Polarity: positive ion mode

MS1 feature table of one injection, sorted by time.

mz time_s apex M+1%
397.322 990 6.8e1 33
813.521 990 4.2e1 -
601.547 990 3.7e1 -
399.304 990 2.7e1 -
469.924 990 2.5e1 -
605.889 990 2.1e1 -
136.018 990 1.2e1 -
664.656 991 5.4e1 -
600.545 991 4.6e1 -
677.666 991 3.3e1 -
1200.754 991 1.9e1 -
313.240 991 1.6e1 -
454.445 991 1.2e1 -
662.649 991 6.8e1 -
510.502 991 5.5e1 -
593.573 991 5.3e1 -
658.620 991 5.2e1 -
690.683 991 4.6e1 -
688.668 991 4.5e1 -
705.515 991 4.2e1 -
649.645 991 3.8e1 -
702.677 991 3.3e1 -
573.499 991 2.4e1 -
585.491 991 2.1e1 -
542.458 991 1.9e1 -
630.595 992 6.3e1 -
567.567 992 5.0e1 -
553.549 992 4.5e1 -
661.637 992 3.8e1 -
629.572 992 3.3e1 -
103.954 992 3.0e1 -
535.503 992 2.8e1 -
112.014 992 2.3e1 -
663.454 992 2.1e1 -
727.662 992 1.5e1 -
628.576 992 5.2e1 -
498.504 992 3.9e1 -
716.696 992 3.2e1 -
663.664 992 3.2e1 -
643.599 992 2.8e1 -
